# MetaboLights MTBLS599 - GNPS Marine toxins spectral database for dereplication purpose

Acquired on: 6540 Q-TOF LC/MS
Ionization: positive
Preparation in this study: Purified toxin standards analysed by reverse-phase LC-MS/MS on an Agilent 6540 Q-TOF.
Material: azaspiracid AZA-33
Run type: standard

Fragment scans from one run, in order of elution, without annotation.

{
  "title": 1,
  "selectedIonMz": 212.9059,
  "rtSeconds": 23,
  "Mz": [62.9223, 64.9202, 65.0319, 67.0476, 73.0211, 77.0304, 79.0454, 81.0608, 87.0348, 89.0506, 90.9668, 91.0443, 95.0753, 158.9480],
  "int": [66, 33, 16, 31, 23, 35, 26, 26, 30, 64, 100, 27, 14, 52]
}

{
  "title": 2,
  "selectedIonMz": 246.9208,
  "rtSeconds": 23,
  "Mz": [62.9282, 64.9263, 67.0536, 73.0281, 77.0376, 79.0536, 81.0688, 87.0436, 89.0589, 90.9763, 91.0533, 109.0638, 158.9635, 226.9502],
  "int": [28, 20, 17, 21, 28, 19, 17, 15, 41, 56, 21, 12, 30, 100]
}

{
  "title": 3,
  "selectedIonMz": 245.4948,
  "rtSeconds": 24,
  "Mz": [67.0537, 73.0280, 77.0378, 79.0536, 81.0695, 87.0438, 89.0592, 90.9761, 91.0539, 93.0684, 105.0685, 135.0018, 158.9630, 226.9503],
  "int": [28, 35, 36, 31, 22, 29, 62, 50, 30, 19, 18, 20, 34, 100]
}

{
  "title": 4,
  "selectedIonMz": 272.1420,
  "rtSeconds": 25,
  "Mz": [67.0468, 69.0628, 73.0209, 77.0303, 79.0464, 81.0611, 87.0347, 89.0504, 90.9669, 91.0444, 93.0598, 134.9880, 158.9475, 226.9281],
  "int": [47, 26, 46, 61, 34, 31, 36, 87, 77, 42, 24, 26, 38, 100]
}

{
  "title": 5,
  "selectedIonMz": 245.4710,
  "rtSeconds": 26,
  "Mz": [65.0316, 67.0467, 71.0410, 73.0208, 77.0299, 79.0460, 81.0611, 87.0350, 89.0503, 90.9667, 91.0445, 134.9882, 158.9479, 226.9274],
  "int": [22, 42, 23, 37, 45, 34, 37, 37, 74, 63, 50, 26, 36, 100]
}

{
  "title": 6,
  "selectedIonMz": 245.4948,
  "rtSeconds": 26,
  "Mz": [67.0537, 69.0694, 73.0281, 77.0380, 79.0537, 81.0692, 87.0435, 89.0589, 90.9763, 91.0541, 93.0690, 135.0024, 158.9627, 226.9503],
  "int": [45, 30, 41, 64, 46, 32, 45, 73, 79, 51, 29, 36, 36, 100]
}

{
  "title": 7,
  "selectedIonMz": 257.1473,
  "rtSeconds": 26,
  "Mz": [67.0537, 69.0692, 71.0487, 73.0283, 77.0383, 79.0537, 81.0694, 87.0434, 89.0590, 90.9757, 91.0535, 135.0019, 158.9633, 226.9505],
  "int": [46, 23, 26, 54, 61, 41, 35, 46, 71, 71, 33, 43, 34, 100]
}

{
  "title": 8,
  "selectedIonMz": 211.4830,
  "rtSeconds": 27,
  "Mz": [67.0474, 71.0417, 73.0211, 77.0309, 79.0461, 81.0605, 87.0356, 89.0509, 90.9672, 91.0452, 93.0605, 105.0592, 134.9886, 158.9480],
  "int": [52, 36, 66, 90, 55, 42, 58, 100, 99, 62, 38, 31, 32, 47]
}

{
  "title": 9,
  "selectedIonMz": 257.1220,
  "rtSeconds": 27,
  "Mz": [67.0474, 71.0420, 73.0211, 77.0306, 79.0466, 81.0618, 87.0355, 89.0505, 90.9673, 91.0451, 93.0601, 134.9891, 158.9476, 226.9286],
  "int": [41, 21, 28, 56, 47, 24, 24, 51, 65, 46, 21, 25, 30, 100]
}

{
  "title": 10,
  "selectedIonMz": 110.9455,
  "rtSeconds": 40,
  "Mz": [62.9286, 64.9264, 65.0380, 67.0530, 72.9359, 77.0381, 79.0532, 81.0698, 90.9760, 91.0531, 93.0682, 95.0856, 105.0684, 106.9493],
  "int": [100, 40, 8, 12, 6, 23, 11, 13, 10, 15, 6, 6, 8, 7]
}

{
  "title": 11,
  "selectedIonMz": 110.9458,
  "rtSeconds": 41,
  "Mz": [62.9285, 64.9263, 65.0380, 67.0531, 69.0695, 72.0799, 72.9362, 77.0383, 79.0535, 84.9582, 90.9762, 91.0536, 93.0691],
  "int": [100, 43, 10, 12, 6, 5, 7, 20, 14, 7, 7, 13, 7]
}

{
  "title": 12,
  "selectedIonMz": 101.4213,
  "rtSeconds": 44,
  "Mz": [62.9282, 64.9265, 65.0384, 67.0542, 69.0678, 70.0627, 72.9358, 77.0378, 78.0422, 79.0538, 81.0679, 87.0435, 91.0536],
  "int": [100, 46, 10, 14, 6, 6, 7, 23, 5, 6, 6, 6, 16]
}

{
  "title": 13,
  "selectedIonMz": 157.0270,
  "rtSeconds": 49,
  "Mz": [62.9284, 64.9262, 65.0380, 67.0532, 71.9282, 73.0277, 77.0381, 81.0686, 89.0580, 90.9757, 91.0533, 93.0684, 106.9497, 123.0791],
  "int": [100, 39, 7, 9, 6, 6, 23, 8, 7, 9, 9, 6, 6, 6]
}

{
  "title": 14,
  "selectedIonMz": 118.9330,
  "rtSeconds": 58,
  "Mz": [62.9282, 64.9267, 67.0530, 69.0696, 70.0642, 72.9369, 73.0280, 77.0380, 79.0537, 90.9756, 91.0534],
  "int": [100, 42, 14, 6, 6, 6, 8, 24, 8, 12, 11]
}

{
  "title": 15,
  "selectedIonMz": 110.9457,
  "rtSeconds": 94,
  "Mz": [62.9284, 64.9264, 65.0375, 67.0537, 77.0380, 79.0536, 80.0484, 81.0694, 89.0594, 90.9756, 91.0531, 93.0674, 97.0639, 107.0483],
  "int": [100, 43, 7, 7, 24, 11, 6, 8, 12, 11, 15, 6, 7, 8]
}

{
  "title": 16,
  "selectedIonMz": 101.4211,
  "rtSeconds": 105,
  "Mz": [62.9286, 64.9268, 65.0375, 67.0535, 71.0482, 73.0283, 77.0375, 79.0542, 81.0700, 84.9586, 89.0581, 90.9758, 91.0536],
  "int": [100, 42, 11, 16, 6, 7, 23, 9, 6, 6, 6, 12, 10]
}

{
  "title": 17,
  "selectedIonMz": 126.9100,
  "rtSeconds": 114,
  "Mz": [62.9230, 64.9210, 65.0321, 67.0487, 70.0588, 73.0221, 77.0314, 79.0471, 81.0612, 87.0367, 90.9689, 91.0465, 107.0392, 115.0433],
  "int": [100, 38, 9, 15, 8, 10, 31, 11, 6, 7, 15, 13, 8, 10]
}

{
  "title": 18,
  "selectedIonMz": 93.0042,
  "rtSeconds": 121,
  "Mz": [62.9285, 64.9264, 65.0383, 67.0533, 70.0642, 71.0483, 73.0276, 77.0379, 79.0532, 80.9466, 84.9587, 89.0587, 90.9762, 91.0535],
  "int": [100, 35, 10, 10, 6, 10, 8, 26, 17, 6, 7, 8, 15, 9]
}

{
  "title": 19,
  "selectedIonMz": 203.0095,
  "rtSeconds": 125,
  "Mz": [62.9286, 64.9269, 65.0381, 67.0531, 73.0279, 77.0376, 79.0535, 81.0692, 89.0594, 91.0536, 95.0838, 105.0696, 123.0803, 139.9129],
  "int": [100, 31, 9, 16, 9, 28, 24, 7, 7, 14, 6, 6, 6, 7]
}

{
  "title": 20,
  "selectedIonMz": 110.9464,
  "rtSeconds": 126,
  "Mz": [62.9286, 64.9268, 65.0382, 67.0536, 72.9368, 77.0382, 79.0536, 87.0436, 89.0592, 90.9752, 91.0533, 93.0694, 94.0641, 107.0489],
  "int": [100, 38, 10, 19, 9, 32, 16, 6, 10, 8, 15, 6, 6, 5]
}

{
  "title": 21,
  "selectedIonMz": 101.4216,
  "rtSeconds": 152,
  "Mz": [62.9285, 64.9265, 65.0380, 67.0537, 69.0689, 71.0490, 73.0275, 77.0381, 79.0538, 81.0696, 89.0593, 90.9755, 91.0536, 93.0691],
  "int": [100, 33, 14, 17, 11, 10, 9, 34, 14, 20, 21, 16, 17, 10]
}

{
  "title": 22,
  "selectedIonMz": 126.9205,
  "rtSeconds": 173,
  "Mz": [62.9286, 64.9267, 65.0378, 67.0534, 71.0484, 77.0377, 79.0540, 81.0688, 89.0590, 90.9753, 91.0530, 97.0640, 105.0693, 123.0789],
  "int": [100, 39, 18, 17, 16, 35, 19, 11, 18, 14, 23, 10, 16, 11]
}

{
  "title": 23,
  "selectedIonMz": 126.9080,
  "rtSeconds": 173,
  "Mz": [62.9224, 64.9199, 65.0314, 67.0467, 71.0412, 73.0206, 77.0311, 79.0458, 81.0613, 89.0501, 90.9669, 91.0448, 93.0601, 123.0683],
  "int": [100, 41, 17, 21, 13, 13, 34, 23, 18, 15, 11, 25, 11, 11]
}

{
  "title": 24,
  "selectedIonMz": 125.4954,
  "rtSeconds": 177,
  "Mz": [62.9285, 64.9268, 65.0384, 67.0536, 71.0484, 77.0383, 79.0538, 81.0687, 87.0428, 89.0590, 91.0542, 93.0685, 95.0846, 105.0689],
  "int": [100, 47, 16, 24, 15, 42, 28, 13, 12, 13, 27, 13, 11, 11]
}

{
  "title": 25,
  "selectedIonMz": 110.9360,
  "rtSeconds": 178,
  "Mz": [62.9228, 64.9206, 65.0325, 67.0478, 70.0585, 71.0427, 77.0314, 79.0456, 81.0625, 87.0354, 89.0513, 91.0453, 93.0610, 95.0756],
  "int": [100, 32, 12, 25, 13, 17, 44, 13, 23, 11, 14, 17, 10, 11]
}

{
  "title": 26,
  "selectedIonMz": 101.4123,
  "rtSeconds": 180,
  "Mz": [62.9227, 64.9206, 65.0329, 67.0480, 69.0638, 71.0417, 77.0309, 79.0463, 81.0615, 87.0354, 89.0508, 90.9676, 91.0447, 95.0757],
  "int": [100, 35, 20, 15, 11, 11, 39, 16, 15, 10, 14, 13, 17, 11]
}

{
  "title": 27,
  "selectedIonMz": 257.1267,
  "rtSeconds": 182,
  "Mz": [62.9284, 64.9266, 65.0373, 67.0537, 70.0638, 71.0488, 77.0379, 79.0537, 81.0689, 89.0591, 91.0526, 93.0684, 95.0858, 123.0794],
  "int": [100, 36, 11, 27, 9, 21, 40, 24, 13, 15, 17, 10, 12, 14]
}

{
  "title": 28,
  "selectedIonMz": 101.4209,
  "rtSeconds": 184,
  "Mz": [62.9286, 64.9269, 65.0377, 67.0536, 69.0692, 71.0486, 77.0381, 79.0529, 81.0692, 87.0430, 89.0576, 90.9761, 91.0537, 93.0688],
  "int": [100, 42, 15, 31, 14, 15, 41, 25, 13, 10, 11, 14, 39, 11]
}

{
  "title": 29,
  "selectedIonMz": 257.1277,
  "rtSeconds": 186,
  "Mz": [62.9284, 64.9270, 65.0375, 67.0535, 69.0691, 71.0486, 77.0382, 79.0538, 81.0683, 89.0597, 91.0531, 93.0677, 105.0692, 123.0789],
  "int": [100, 42, 16, 23, 15, 12, 29, 19, 12, 19, 22, 16, 17, 13]
}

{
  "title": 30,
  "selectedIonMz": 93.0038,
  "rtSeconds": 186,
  "Mz": [62.9285, 64.9266, 65.0384, 67.0543, 69.0697, 70.0657, 71.0486, 77.0380, 79.0538, 81.0700, 84.9585, 89.0591, 90.9757, 91.0540],
  "int": [100, 42, 11, 19, 12, 7, 17, 40, 18, 13, 10, 15, 13, 20]
}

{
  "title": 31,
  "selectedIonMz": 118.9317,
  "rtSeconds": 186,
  "Mz": [62.9284, 64.9264, 65.0381, 67.0531, 69.0697, 71.0489, 77.0381, 79.0539, 81.0688, 89.0582, 91.0540, 95.0852, 97.0640, 105.0686],
  "int": [100, 45, 11, 30, 12, 18, 39, 28, 14, 17, 31, 12, 16, 10]
}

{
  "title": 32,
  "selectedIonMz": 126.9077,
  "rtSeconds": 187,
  "Mz": [62.9231, 64.9208, 65.0328, 67.0477, 71.0421, 73.0218, 77.0313, 79.0469, 81.0621, 87.0357, 89.0512, 91.0460, 105.0597, 123.0689],
  "int": [100, 35, 13, 21, 15, 13, 30, 22, 16, 14, 14, 24, 12, 18]
}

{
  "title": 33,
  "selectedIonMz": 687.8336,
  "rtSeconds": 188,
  "Mz": [62.9283, 64.9265, 65.0378, 67.0536, 71.0489, 73.0283, 77.0382, 79.0536, 81.0693, 89.0598, 90.9758, 91.0528, 95.0851, 123.0793],
  "int": [100, 39, 18, 19, 17, 15, 43, 19, 13, 20, 15, 25, 16, 16]
}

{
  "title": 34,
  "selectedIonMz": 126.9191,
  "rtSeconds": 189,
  "Mz": [62.9285, 64.9268, 65.0383, 67.0535, 69.0692, 71.0492, 77.0382, 79.0542, 81.0697, 89.0594, 90.9759, 91.0537, 95.0845, 105.0694],
  "int": [100, 41, 16, 28, 15, 14, 42, 24, 19, 21, 12, 19, 12, 14]
}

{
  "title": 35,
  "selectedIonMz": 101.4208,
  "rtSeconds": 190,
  "Mz": [62.9285, 64.9265, 65.0385, 67.0534, 69.0685, 71.0489, 73.0272, 77.0380, 79.0536, 81.0690, 87.0430, 89.0585, 91.0536, 93.0686],
  "int": [100, 42, 14, 20, 12, 15, 14, 45, 21, 14, 12, 18, 33, 16]
}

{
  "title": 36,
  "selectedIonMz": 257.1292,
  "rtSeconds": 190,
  "Mz": [62.9284, 64.9271, 67.0534, 70.0655, 71.0490, 77.0377, 79.0531, 81.0690, 87.0427, 89.0593, 90.9751, 91.0537, 105.0687, 123.0799],
  "int": [100, 39, 23, 12, 18, 43, 19, 15, 13, 17, 10, 27, 11, 13]
}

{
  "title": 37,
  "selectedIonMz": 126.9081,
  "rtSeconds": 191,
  "Mz": [62.9228, 64.9207, 65.0317, 67.0475, 70.0593, 71.0426, 77.0319, 79.0464, 81.0622, 89.0507, 90.9672, 91.0456, 105.0597, 123.0683],
  "int": [100, 39, 12, 15, 13, 14, 36, 25, 17, 19, 13, 22, 16, 13]
}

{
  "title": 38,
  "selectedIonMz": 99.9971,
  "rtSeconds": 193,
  "Mz": [62.9285, 64.9267, 65.0375, 67.0533, 70.0654, 71.0487, 73.0286, 77.0382, 79.0540, 81.0688, 89.0589, 90.9756, 91.0533, 95.0847],
  "int": [100, 45, 12, 21, 13, 23, 11, 37, 28, 16, 18, 14, 21, 12]
}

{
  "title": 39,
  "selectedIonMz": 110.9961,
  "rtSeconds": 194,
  "Mz": [62.9284, 64.9264, 65.0381, 67.0541, 69.0694, 71.0479, 73.0278, 77.0377, 79.0533, 81.0693, 87.0441, 89.0591, 90.9762, 91.0537],
  "int": [100, 39, 14, 27, 13, 22, 14, 41, 20, 16, 12, 17, 11, 21]
}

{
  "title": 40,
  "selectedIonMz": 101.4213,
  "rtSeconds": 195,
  "Mz": [62.9286, 64.9263, 67.0532, 70.0648, 71.0490, 73.0277, 77.0379, 79.0535, 81.0694, 87.0434, 89.0585, 90.9763, 91.0535, 93.0689],
  "int": [100, 42, 18, 13, 16, 14, 39, 21, 20, 15, 18, 14, 21, 19]
}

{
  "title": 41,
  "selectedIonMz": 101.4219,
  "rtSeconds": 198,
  "Mz": [62.9284, 64.9266, 67.0536, 69.0695, 70.0647, 71.0491, 73.0278, 77.0387, 79.0538, 81.0694, 87.0438, 89.0591, 90.9753, 91.0541],
  "int": [100, 39, 23, 15, 12, 22, 14, 33, 32, 15, 13, 26, 12, 31]
}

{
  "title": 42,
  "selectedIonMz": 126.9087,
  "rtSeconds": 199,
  "Mz": [62.9231, 64.9211, 65.0323, 67.0478, 71.0419, 77.0315, 79.0472, 81.0618, 87.0355, 89.0518, 91.0458, 93.0605, 95.0763, 123.0691],
  "int": [100, 42, 15, 25, 22, 30, 24, 20, 19, 34, 24, 14, 12, 13]
}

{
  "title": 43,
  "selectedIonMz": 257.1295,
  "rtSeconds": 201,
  "Mz": [62.9283, 64.9267, 65.0385, 67.0534, 71.0484, 73.0279, 77.0379, 79.0543, 81.0694, 87.0437, 89.0584, 91.0538, 93.0682, 123.0792],
  "int": [100, 46, 13, 25, 22, 13, 47, 17, 17, 12, 29, 27, 13, 12]
}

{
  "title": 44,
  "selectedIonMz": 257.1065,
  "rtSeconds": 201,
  "Mz": [62.9228, 64.9208, 67.0481, 69.0633, 71.0419, 73.0219, 77.0313, 79.0466, 87.0362, 89.0517, 91.0457, 93.0599, 95.0758, 123.0695],
  "int": [100, 39, 17, 10, 14, 11, 33, 24, 15, 19, 24, 13, 12, 12]
}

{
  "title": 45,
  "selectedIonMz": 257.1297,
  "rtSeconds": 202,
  "Mz": [62.9284, 64.9263, 67.0535, 69.0696, 71.0482, 77.0380, 79.0537, 81.0690, 89.0589, 90.9757, 91.0532, 95.0841, 105.0688, 115.0519],
  "int": [100, 40, 26, 12, 20, 38, 19, 20, 22, 14, 27, 11, 11, 11]
}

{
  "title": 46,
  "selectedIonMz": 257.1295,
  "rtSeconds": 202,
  "Mz": [62.9283, 64.9266, 65.0385, 67.0537, 69.0693, 70.0650, 77.0378, 79.0535, 81.0688, 87.0433, 89.0576, 91.0535, 93.0698, 95.0847],
  "int": [100, 41, 23, 22, 13, 14, 39, 26, 14, 18, 21, 22, 14, 15]
}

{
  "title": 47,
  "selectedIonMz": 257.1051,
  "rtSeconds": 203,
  "Mz": [62.9229, 64.9206, 67.0473, 69.0629, 70.0572, 71.0418, 73.0207, 77.0314, 79.0464, 81.0614, 87.0348, 89.0508, 91.0452, 123.0675],
  "int": [100, 39, 15, 12, 12, 19, 16, 39, 23, 18, 16, 29, 21, 14]
}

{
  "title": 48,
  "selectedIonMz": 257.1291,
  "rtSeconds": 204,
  "Mz": [62.9284, 64.9258, 65.0373, 67.0534, 70.0659, 71.0479, 77.0379, 79.0530, 81.0694, 87.0429, 89.0589, 90.9755, 91.0535, 93.0688],
  "int": [100, 36, 11, 18, 11, 19, 33, 22, 17, 14, 22, 11, 31, 10]
}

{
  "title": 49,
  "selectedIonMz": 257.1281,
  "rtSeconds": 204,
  "Mz": [62.9284, 64.9264, 65.0376, 67.0535, 70.0654, 71.0486, 77.0384, 79.0536, 81.0698, 87.0439, 89.0592, 91.0538, 95.0846, 105.0694],
  "int": [100, 50, 25, 26, 15, 26, 42, 42, 19, 18, 23, 24, 18, 16]
}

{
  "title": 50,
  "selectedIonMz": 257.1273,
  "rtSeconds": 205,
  "Mz": [62.9282, 64.9263, 65.0380, 67.0532, 71.0482, 77.0380, 79.0539, 81.0689, 87.0432, 89.0586, 90.9746, 91.0536, 93.0695, 95.0843],
  "int": [100, 43, 17, 21, 24, 36, 25, 15, 18, 19, 13, 29, 13, 17]
}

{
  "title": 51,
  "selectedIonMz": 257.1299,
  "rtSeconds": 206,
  "Mz": [62.9286, 64.9267, 65.0382, 67.0534, 69.0687, 70.0652, 71.0486, 77.0378, 79.0533, 81.0696, 89.0589, 91.0533, 93.0680, 95.0846],
  "int": [100, 43, 16, 30, 13, 17, 23, 42, 25, 25, 26, 33, 13, 18]
}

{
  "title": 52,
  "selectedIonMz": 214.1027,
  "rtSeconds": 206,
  "Mz": [62.9282, 64.9269, 65.0378, 67.0534, 71.0491, 77.0375, 79.0531, 81.0695, 87.0427, 89.0593, 91.0534, 93.0687, 95.0839, 123.0798],
  "int": [100, 44, 15, 24, 16, 41, 24, 17, 19, 32, 38, 17, 16, 20]
}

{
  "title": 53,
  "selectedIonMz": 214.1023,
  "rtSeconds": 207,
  "Mz": [62.9282, 64.9262, 65.0382, 67.0539, 71.0478, 77.0380, 79.0536, 81.0687, 87.0425, 89.0589, 90.9764, 91.0530, 93.0690, 123.0789],
  "int": [100, 39, 15, 32, 14, 42, 20, 20, 13, 17, 12, 22, 12, 13]
}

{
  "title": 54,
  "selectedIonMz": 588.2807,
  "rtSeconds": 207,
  "Mz": [62.9284, 64.9262, 65.0377, 67.0530, 69.0691, 70.0650, 71.0482, 73.0275, 77.0379, 79.0534, 81.0684, 89.0591, 91.0528, 123.0791],
  "int": [100, 45, 18, 26, 15, 13, 22, 16, 34, 24, 17, 33, 30, 15]
}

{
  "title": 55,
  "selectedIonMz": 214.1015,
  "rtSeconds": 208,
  "Mz": [62.9284, 64.9267, 67.0537, 70.0647, 71.0480, 73.0276, 77.0378, 79.0540, 81.0686, 87.0438, 89.0590, 91.0538, 95.0844, 105.0680],
  "int": [100, 42, 32, 14, 16, 18, 36, 33, 19, 24, 22, 28, 21, 17]
}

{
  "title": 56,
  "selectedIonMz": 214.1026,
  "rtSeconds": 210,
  "Mz": [62.9284, 64.9264, 67.0533, 70.0644, 71.0483, 77.0380, 79.0538, 81.0691, 89.0589, 90.9751, 91.0528, 93.0683, 95.0853, 98.9834],
  "int": [100, 39, 29, 15, 19, 44, 17, 25, 26, 14, 24, 14, 15, 14]
}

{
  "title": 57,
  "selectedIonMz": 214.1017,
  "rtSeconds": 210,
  "Mz": [62.9284, 64.9261, 67.0535, 71.0484, 73.0276, 77.0379, 79.0535, 81.0694, 87.0434, 89.0586, 91.0533, 93.0683, 105.0686, 123.0797],
  "int": [100, 46, 20, 22, 16, 40, 27, 16, 16, 27, 20, 14, 14, 15]
}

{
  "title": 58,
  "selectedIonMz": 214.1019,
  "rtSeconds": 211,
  "Mz": [62.9284, 64.9268, 65.0378, 67.0542, 70.0642, 71.0494, 73.0275, 77.0377, 79.0538, 81.0687, 87.0430, 89.0587, 91.0534, 93.0692],
  "int": [100, 37, 18, 26, 13, 17, 16, 37, 18, 18, 14, 28, 21, 15]
}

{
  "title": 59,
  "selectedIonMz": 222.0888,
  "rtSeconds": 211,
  "Mz": [62.9287, 64.9262, 67.0535, 69.0697, 70.0649, 71.0484, 77.0378, 79.0527, 81.0686, 87.0435, 89.0580, 91.0530, 95.0844, 98.9829],
  "int": [100, 43, 36, 17, 17, 26, 40, 24, 24, 20, 29, 20, 15, 18]
}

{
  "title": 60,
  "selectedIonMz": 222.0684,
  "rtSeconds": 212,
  "Mz": [62.9228, 64.9205, 65.0317, 67.0479, 70.0584, 71.0417, 77.0311, 79.0466, 81.0619, 87.0360, 89.0515, 91.0451, 95.0767, 101.0506],
  "int": [100, 57, 18, 25, 13, 16, 44, 21, 16, 15, 25, 30, 17, 13]
}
